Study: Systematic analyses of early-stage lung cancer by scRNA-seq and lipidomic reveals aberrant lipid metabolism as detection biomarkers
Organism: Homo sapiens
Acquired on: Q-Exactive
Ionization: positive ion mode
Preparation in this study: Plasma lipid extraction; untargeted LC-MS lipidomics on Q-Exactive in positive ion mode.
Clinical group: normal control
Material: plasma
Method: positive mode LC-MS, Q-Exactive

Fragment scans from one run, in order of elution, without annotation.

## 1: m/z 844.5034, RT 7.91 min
minor (<5%) | 60.082,91.928,279.104,573.262
moderate (5-25%) | 86.097,125.000,844.502
major (>25%) | 184.074

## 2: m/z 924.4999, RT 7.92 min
minor (<5%) | 89.060,156.159,177.230,234.292
moderate (5-25%) | 83.050,91.931,125.000,185.076,241.062,245.093,283.020,339.082,395.146,401.209,556.518,607.322,608.324,908.470
major (>25%) | 86.097,184.074,189.032,907.467

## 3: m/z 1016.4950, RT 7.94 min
minor (<5%) | 71.074,91.931,98.984,198.090,223.787,266.985,295.791,394.423,432.901
moderate (5-25%) | 125.000,185.078
major (>25%) | 86.097,184.073,1016.496

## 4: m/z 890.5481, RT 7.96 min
minor (<5%) | 67.917,91.933,104.107,121.100,144.923,185.077,198.090,407.010
moderate (5-25%) | 86.097,125.000,890.545
major (>25%) | 184.074

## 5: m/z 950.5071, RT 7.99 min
minor (<5%) | 71.074,87.100,91.928,91.934,139.016,184.050,198.089,913.537,914.523,915.532
moderate (5-25%) | 125.000,185.077,950.508
major (>25%) | 86.097,184.074

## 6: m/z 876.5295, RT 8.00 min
minor (<5%) | 104.107,185.077
moderate (5-25%) | 86.097,125.000,876.528
major (>25%) | 184.074

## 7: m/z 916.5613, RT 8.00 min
minor (<5%) | 128.830,185.077,704.102,880.577
moderate (5-25%) | 86.097,125.000,848.548
major (>25%) | 184.074

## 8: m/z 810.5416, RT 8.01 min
minor (<5%) | 59.061,60.082,91.936,185.077
moderate (5-25%) | 86.097,91.931,125.000,810.537
major (>25%) | 184.074

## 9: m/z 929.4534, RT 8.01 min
minor (<5%) | 109.977,113.099,185.079,206.196,245.092,446.961,665.531
moderate (5-25%) | 91.928,91.935,125.000,189.031
major (>25%) | 86.097,184.074,929.453

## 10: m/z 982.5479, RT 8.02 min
minor (<5%) | 71.074,98.985,104.108
moderate (5-25%) | 86.097,91.932,125.000,185.077
major (>25%) | 184.074

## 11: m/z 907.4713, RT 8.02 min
minor (<5%) | 63.026,71.050,71.074,79.995,91.927,108.038,149.097,221.808,241.063,283.020,291.340,339.083,365.399,475.166
moderate (5-25%) | 83.050,86.097,91.933,125.000,185.077,189.032,245.095,395.144,401.210,607.319,907.469
major (>25%) | 184.074

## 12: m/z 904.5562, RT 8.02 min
minor (<5%) | 104.107,156.083,187.045,293.827,301.021,695.513,791.437,904.554
moderate (5-25%) | 86.097,91.930,125.000,185.077
major (>25%) | 184.074
